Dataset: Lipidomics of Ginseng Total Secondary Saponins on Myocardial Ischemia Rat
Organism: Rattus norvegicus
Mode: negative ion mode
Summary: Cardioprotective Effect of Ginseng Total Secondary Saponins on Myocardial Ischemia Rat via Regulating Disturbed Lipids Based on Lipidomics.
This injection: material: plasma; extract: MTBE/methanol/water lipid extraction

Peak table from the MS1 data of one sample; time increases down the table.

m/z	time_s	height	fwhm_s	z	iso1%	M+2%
740.493	198	4.3e3	3	-	-	-
949.673	209	6.4e3	7	-	-	-
740.493	226	1.8e3	11	-	-	-
724.507	228	2.7e3	3	-	-	-
724.506	245	1.3e3	10	-	-	-
949.673	298	1.5e3	10	-	-	-
453.286	304	2.4e3	9	-	-	-
724.506	312	2.4e3	20	-	-	-
740.493	342	3.3e3	16	-	-	-
713.474	355	1.7e3	22	-	-	-
660.168	376	1.1e3	8	-	-	-
949.673	386	2.4e3	27	-	-	-
580.288	420	6.4e3	5	-	-	-
949.673	420	2.3e3	35	-	-	-
538.308	427	3.7e3	7	-	-	-
556.326	435	2.8e3	7	-	-	-
674.290	439	2.8e3	4	-	-	-
528.287	439	2.5e3	8	-	-	-
668.273	439	1.8e3	4	-	-	-
830.502	447	4.7e3	4	1	51	-
680.318	447	2.9e3	5	-	-	-
694.290	448	2.4e3	4	-	-	-
854.504	448	2.4e3	8	-	-	-
855.585	448	1.9e3	12	-	-	-
564.309	449	2.5e3	9	-	-	-
1045.652	450	4.0e3	7	1	65	-
700.306	450	2.8e3	14	-	-	-
594.303	451	6.2e3	7	-	-	-
588.308	451	3.3e3	5	-	-	-
829.559	455	2.4e3	9	-	-	-
612.347	455	1.2e3	5	-	-	-
552.310	456	6.5e3	7	-	-	-
629.321	456	5.9e3	5	-	-	-
602.302	456	4.0e3	5	-	-	-
904.576	456	2.5e3	14	-	-	-
622.290	457	2.2e3	11	-	-	-
565.255	457	8.9e2	8	-	-	-
694.289	458	4.7e3	12	-	-	-
608.357	458	3.6e3	8	-	-	-
1151.654	460	6.3e3	6	1	77	-
589.312	460	4.0e3	4	-	-	-
610.419	460	3.9e3	10	-	-	-
556.299	460	2.5e3	4	-	-	-
949.674	460	2.3e3	14	-	-	-
589.302	460	1.6e3	6	-	-	-
588.080	460	1.5e3	6	2	69	-
588.503	460	1.1e3	5	-	-	-
588.651	460	7.1e2	5	-	-	-
588.375	461	4.4e3	9	1	37	-
1097.635	461	3.0e3	9	1	86	-
588.416	461	2.8e3	8	1	52	-
565.352	461	2.3e3	5	-	-	-
588.228	461	2.1e3	5	-	-	-
588.187	461	1.4e3	13	3	94	-
588.146	461	1.4e3	8	3	138	-
588.128	461	1.2e3	11	3	112	-
588.113	461	9.3e2	11	3	149	-
1175.655	462	5.2e3	9	1	83	-
677.497	462	3.5e3	9	-	-	-
1124.656	462	3.3e3	9	-	-	-
602.346	462	2.6e3	4	-	-	-
718.289	463	3.6e3	9	-	-	-
672.293	463	2.5e3	4	-	-	-
632.357	463	1.9e3	9	-	-	-
588.621	463	1.7e3	4	-	-	-
588.101	463	1.5e3	5	3	132	-
588.013	463	1.3e3	9	-	-	-
724.306	464	3.5e3	6	-	-	-
476.279	465	4.7e3	5	-	-	-
1043.615	465	3.4e3	5	-	-	-
600.390	467	5.0e3	21	-	-	-
995.614	467	4.1e3	5	1	71	-
590.314	467	6.6e2	11	-	-	-
838.562	468	5.4e3	5	1	47	-
862.562	468	5.2e3	7	-	-	-
882.549	470	5.5e3	5	-	-	-
1047.666	470	4.0e3	4	-	-	-
598.290	470	3.6e3	12	-	-	-
625.309	470	3.0e3	15	-	-	-
540.464	470	9.9e2	7	-	-	-
1052.656	471	6.3e3	5	-	-	-
791.491	471	5.8e3	21	-	-	-
1036.635	471	5.3e3	5	-	-	-
624.292	471	3.3e3	7	1	41	-
592.293	471	2.3e3	8	-	-	-
1110.685	472	3.3e3	4	-	-	-
952.571	473	2.6e3	7	-	-	-
540.371	473	2.5e3	11	-	-	-
904.576	473	2.4e3	15	-	-	-
554.326	474	4.0e3	7	-	-	-
682.334	474	2.5e3	4	-	-	-
676.306	475	4.6e3	14	-	-	-
855.585	475	2.1e3	8	-	-	-
627.409	476	4.8e3	19	-	-	-
742.500	476	2.8e3	19	-	-	-
949.672	476	1.8e3	16	-	-	-
540.481	479	1.2e3	11	-	-	-
670.289	480	6.2e3	27	-	-	-
1036.585	481	2.2e3	11	-	-	-
1054.661	481	2.0e3	9	-	-	-
540.212	482	2.2e3	14	3	71	-
540.192	482	1.9e3	8	3	76	-
541.304	482	1.9e3	17	-	-	-
1035.374	482	1.8e3	7	3	273	-
541.363	482	1.7e3	9	-	-	-
541.289	482	1.5e3	11	-	-	-
1035.337	482	1.5e3	12	2	116	-
541.296	482	1.5e3	7	-	-	-
540.537	482	1.4e3	6	-	-	-
677.497	483	4.4e3	9	-	-	-
1036.820	483	3.2e3	7	-	-	-
540.171	483	3.0e3	9	3	55	-
608.308	483	2.8e3	12	-	-	-
541.345	483	2.6e3	14	-	-	-
1035.879	483	2.2e3	7	-	-	-
541.353	483	2.0e3	12	-	-	-
584.320	483	1.8e3	11	-	-	-
541.388	483	1.5e3	14	-	-	-
540.639	483	1.3e3	12	-	-	-
540.265	484	3.9e3	11	-	-	-
517.840	484	3.4e3	8	2	60	-
540.186	484	2.3e3	7	3	75	-
1035.863	484	2.1e3	6	-	-	-
1036.843	484	2.1e3	7	-	-	-
1036.724	484	1.9e3	9	-	-	-
1035.422	484	1.9e3	8	3	193	-
540.181	484	1.8e3	11	-	-	-
539.989	484	1.4e3	6	2	105	-
540.089	484	1.2e3	13	-	-	-
1035.944	484	1.2e3	8	2	126	-
584.357	485	5.5e3	14	-	-	-
1035.434	485	2.8e3	6	3	97	-
540.625	485	1.5e3	12	-	-	-
608.296	485	1.3e3	15	-	-	-
1027.633	486	2.5e3	11	-	-	-
540.110	486	1.4e3	12	3	129	-
540.095	486	1.4e3	6	-	-	-
540.076	486	1.3e3	9	2	101	-
610.419	487	4.7e3	8	-	-	-
610.324	487	2.3e3	24	-	-	-
540.134	488	1.3e3	5	3	112	-
452.279	489	7.0e3	6	-	-	-
676.306	489	3.8e3	10	-	-	-
624.292	489	3.8e3	18	-	-	-
625.309	489	2.3e3	7	-	-	-
791.491	490	5.5e3	23	1	44	-
973.630	490	3.6e3	8	-	-	-
598.289	490	2.5e3	7	-	-	-
666.060	491	3.4e3	7	-	-	-
658.334	491	2.8e3	7	-	-	-
651.325	498	4.7e3	9	-	-	-
601.393	498	2.3e3	10	-	-	-
566.226	498	1.8e3	9	-	-	-
566.093	498	1.4e3	10	2	87	-
566.633	498	8.8e2	7	-	-	-
624.306	499	4.0e3	12	-	-	-
558.315	499	3.5e3	10	-	-	-
1078.672	499	2.1e3	15	-	-	-
567.391	499	1.0e3	8	-	-	-
1104.688	500	6.2e3	8	1	56	-
610.373	500	3.9e3	9	-	-	-
1111.698	500	3.2e3	5	1	74	-
838.595	500	2.2e3	11	-	-	-
567.367	500	1.9e3	8	-	-	-
677.498	500	1.8e3	7	-	-	-
566.120	500	1.2e3	7	3	133	-
650.308	501	4.2e3	11	1	37	-
567.268	501	1.3e3	9	-	-	-
600.390	502	5.9e3	20	-	-	-
627.409	502	4.3e3	19	-	-	-
566.289	502	3.4e3	9	-	-	-
566.298	502	3.0e3	11	1	51	-
566.401	502	2.8e3	10	-	-	-
702.322	503	6.5e3	12	-	-	-
1075.697	503	5.5e3	10	1	41	-
580.363	503	3.0e3	9	-	-	-
770.310	503	2.0e3	5	-	-	-
566.198	503	1.2e3	7	-	-	-
566.190	503	9.1e2	10	-	-	-
566.660	503	8.8e2	10	-	-	-
742.500	504	3.7e3	21	-	-	-
567.339	504	3.7e3	14	-	-	-
594.339	505	5.1e3	5	-	-	-
1045.687	505	2.6e3	3	-	-	-
593.366	507	4.0e3	5	-	-	-
999.645	507	2.8e3	7	-	-	-
592.323	508	2.0e3	4	-	-	-
860.550	510	4.3e3	12	-	-	-
848.549	514	2.0e3	7	-	-	-
571.337	516	6.4e3	8	-	-	-
494.326	518	3.9e3	8	-	-	-
660.350	519	6.7e3	5	-	-	-
532.342	519	2.4e3	5	-	-	-
838.594	519	1.2e3	10	-	-	-
620.355	521	4.0e3	5	-	-	-
485.284	527	1.9e3	5	-	-	-
854.582	533	6.3e3	15	-	-	-
568.482	533	1.9e3	5	-	-	-
567.982	533	9.6e2	4	-	-	-
626.321	534	4.9e3	17	-	-	-
508.331	534	2.1e3	9	-	-	-
827.563	535	7.0e3	15	-	-	-
1108.720	535	4.9e3	7	1	107	-
560.331	535	4.3e3	8	-	-	-
627.409	535	4.1e3	16	-	-	-
904.576	535	2.1e3	7	-	-	-
568.566	535	1.5e3	8	-	-	-
571.370	536	5.8e3	7	-	-	-
653.340	536	3.9e3	9	-	-	-
950.676	536	1.5e3	11	-	-	-
838.595	536	1.3e3	9	-	-	-
568.573	536	1.3e3	5	-	-	-
612.352	536	1.3e3	8	-	-	-
742.501	537	2.5e3	17	-	-	-
792.495	537	1.9e3	10	-	-	-
480.310	540	6.2e3	7	-	-	-
628.413	540	1.9e3	9	-	-	-
949.673	542	2.6e3	32	-	-	-
791.491	544	5.4e3	17	-	-	-
560.331	545	5.8e3	14	-	-	-
569.377	546	5.3e3	9	-	-	-
610.419	546	4.0e3	7	-	-	-
638.355	546	3.9e3	18	-	-	-
568.088	546	2.7e3	8	2	91	-
569.278	546	2.5e3	8	-	-	-
568.661	546	1.9e3	9	-	-	-
568.093	546	1.8e3	13	2	81	-
1091.642	547	6.7e3	5	1	55	-
568.110	547	2.5e3	9	2	72	-
568.125	547	2.0e3	7	2	93	-
568.694	547	1.7e3	10	3	87	-
568.704	547	1.7e3	10	3	89	-
568.688	547	1.6e3	7	3	132	-
568.775	547	1.4e3	10	-	-	-
1092.838	548	2.5e3	7	-	-	-
568.652	548	2.5e3	10	3	57	-
1091.486	548	2.5e3	5	3	141	-
569.202	548	2.4e3	9	-	-	-
568.042	548	2.3e3	9	2	94	-
569.272	548	2.3e3	9	-	-	-
567.986	548	2.3e3	9	-	-	-
568.713	548	2.2e3	6	3	59	-
568.106	548	2.1e3	9	2	102	-
568.100	548	2.1e3	10	2	78	-
567.899	548	1.9e3	8	-	-	-
567.978	548	1.9e3	6	-	-	-
568.121	548	1.9e3	9	2	95	-
568.018	548	1.6e3	11	-	-	-
568.006	548	1.6e3	8	-	-	-
568.077	548	1.6e3	7	-	-	-
567.881	548	1.6e3	8	-	-	-
1091.434	548	1.5e3	6	3	239	-
568.056	548	1.5e3	8	-	-	-
567.951	548	1.5e3	6	-	-	-
568.641	548	1.5e3	10	3	92	-
567.958	548	1.3e3	9	-	-	-
612.388	549	5.4e3	13	-	-	-
545.873	549	4.4e3	7	-	-	-
1092.810	549	3.7e3	9	-	-	-
568.133	549	2.8e3	7	3	160	-
607.373	549	2.7e3	14	-	-	-
568.158	549	2.6e3	11	3	160	-
568.624	549	2.4e3	6	-	-	-
568.033	549	2.2e3	9	-	-	-
1084.703	549	2.2e3	9	-	-	-
1092.922	549	2.1e3	5	-	-	-
568.083	549	2.1e3	8	-	-	-
568.750	549	2.0e3	11	2	97	-
1091.386	549	2.0e3	7	2	160	-
568.795	549	1.9e3	5	3	76	-
568.720	549	1.9e3	6	3	68	-
568.051	549	1.9e3	13	-	-	-
568.658	549	1.8e3	8	3	80	-
567.532	549	1.7e3	7	-	-	-
568.074	549	1.6e3	8	-	-	-
568.759	549	1.6e3	5	2	113	-
569.221	549	1.5e3	13	-	-	-
568.740	549	1.4e3	11	2	108	-
567.776	549	1.4e3	7	3	108	-
568.646	549	1.4e3	11	-	-	-
567.999	549	1.4e3	10	-	-	-
508.333	550	6.6e3	8	-	-	-
1092.650	550	2.5e3	4	-	-	-
568.635	550	2.5e3	10	3	54	-
1092.780	550	2.4e3	6	-	-	-
568.621	550	2.3e3	13	-	-	-
568.609	550	2.2e3	10	3	64	-
568.676	550	2.1e3	6	2	70	-
571.472	550	1.9e3	8	-	-	-
567.918	550	1.4e3	6	-	-	-
559.337	551	5.0e3	14	-	-	-
652.324	551	4.8e3	15	-	-	-
568.682	551	1.6e3	10	-	-	-
677.497	552	3.4e3	11	-	-	-
791.491	553	7.2e3	6	-	-	-
480.303	553	4.6e3	5	-	-	-
704.337	554	5.5e3	10	-	-	-
653.340	554	3.8e3	6	-	-	-
627.409	555	4.2e3	8	-	-	-
611.368	558	5.0e3	4	-	-	-
534.358	560	4.2e3	4	-	-	-
584.350	560	4.1e3	7	-	-	-
594.363	562	1.8e3	5	-	-	-
950.677	569	2.2e3	19	-	-	-
583.373	569	1.9e3	11	-	-	-
552.368	570	4.2e3	9	-	-	-
610.419	570	3.4e3	4	-	-	-
828.555	572	5.5e3	12	-	-	-
730.408	572	4.8e3	5	-	-	-
620.393	574	3.4e3	5	-	-	-
939.644	575	2.8e3	10	-	-	-
522.357	577	4.0e3	7	-	-	-
582.369	577	3.1e3	15	-	-	-
599.369	577	2.4e3	14	-	-	-
572.350	577	2.2e3	4	-	-	-
966.664	577	1.4e3	9	-	-	-
714.413	584	3.2e3	5	1	32	-
826.600	584	1.1e3	4	-	-	-
629.456	586	4.9e3	4	1	60	-
540.332	586	2.1e3	35	-	-	-
627.409	587	5.2e3	16	-	-	-
981.741	587	3.9e3	5	-	-	-
939.645	588	5.7e3	8	1	51	-
677.498	588	5.4e3	8	1	37	-
583.474	588	4.3e3	4	-	-	-
1017.707	588	2.2e3	8	-	-	-
418.294	588	1.7e3	7	-	-	-
949.673	589	6.6e3	16	1	45	-
559.474	589	6.1e3	3	-	-	-
600.391	589	4.1e3	11	-	-	-
989.676	589	3.3e3	5	-	-	-
1003.692	589	2.9e3	8	-	-	-
966.664	590	4.3e3	7	1	52	-
684.366	592	3.8e3	5	-	-	-
728.392	596	6.5e3	4	-	-	-
681.297	602	4.7e3	5	-	-	-
664.382	603	4.4e3	7	-	-	-
536.373	603	2.2e3	5	-	-	-
792.409	613	6.6e3	5	-	-	-
966.664	613	4.9e3	8	1	51	-
782.380	613	4.1e3	5	-	-	-
610.419	613	3.3e3	4	-	-	-
809.399	613	3.0e3	7	-	-	-
746.403	613	2.7e3	7	-	-	-
740.429	613	8.2e2	10	-	-	-
600.391	614	5.6e3	7	-	-	-
677.498	614	3.8e3	5	-	-	-
628.413	614	2.4e3	5	-	-	-
601.280	615	3.2e3	7	-	-	-
466.302	617	4.3e3	5	-	-	-
524.278	621	4.9e3	7	1	40	-
1062.683	622	4.8e3	3	-	-	-
648.426	622	3.5e3	8	-	-	-
1012.666	623	7.0e3	5	-	-	-
563.506	625	6.2e3	4	-	-	-
939.644	625	5.3e3	7	1	62	-
610.419	625	4.7e3	5	-	-	-
966.664	625	4.4e3	8	-	-	-
677.498	625	3.3e3	5	-	-	-
600.391	626	6.9e3	8	1	22	-
610.410	628	3.8e3	5	-	-	-
479.321	631	4.4e3	7	-	-	-
524.278	632	5.3e3	5	-	-	-
757.402	636	3.0e3	7	-	-	-
744.668	636	1.3e3	7	-	-	-
663.473	637	6.8e3	7	1	32	-
634.447	637	2.1e3	7	-	-	-
600.391	659	4.7e3	13	-	-	-
698.418	659	3.8e3	9	-	-	-
744.424	659	3.6e3	7	1	54	-
676.457	659	2.2e3	7	-	-	-
627.410	660	6.5e3	11	-	-	-
772.456	661	6.1e3	7	-	-	-
621.438	661	4.0e3	5	-	-	-
610.419	661	2.2e3	7	-	-	-
726.449	662	6.2e3	4	-	-	-
789.445	663	3.9e3	8	1	65	-
894.478	665	5.0e3	3	-	-	-
664.368	679	6.8e3	7	1	42	-
642.387	679	6.2e3	5	-	-	-
717.519	679	4.9e3	5	-	-	-
715.365	679	3.8e3	7	-	-	-
601.373	680	6.9e3	5	1	31	-
897.635	683	3.5e3	4	-	-	-
790.458	684	5.0e3	4	-	-	-
828.571	690	1.1e3	12	-	-	-
855.584	691	1.6e3	20	-	-	-
842.557	692	2.8e3	5	-	-	-
763.561	692	2.6e3	10	-	-	-
828.518	695	5.1e3	5	1	71	-
804.473	697	3.9e3	9	-	-	-
854.500	698	4.8e3	4	-	-	-
814.503	698	2.5e3	7	-	-	-
831.490	698	2.0e3	8	-	-	-
568.363	698	1.2e3	5	-	-	-
768.497	703	4.0e3	7	-	-	-
882.488	703	2.1e3	13	-	-	-
725.511	703	2.1e3	11	-	-	-
740.441	703	1.2e3	7	-	-	-
743.503	704	2.4e3	11	-	-	-
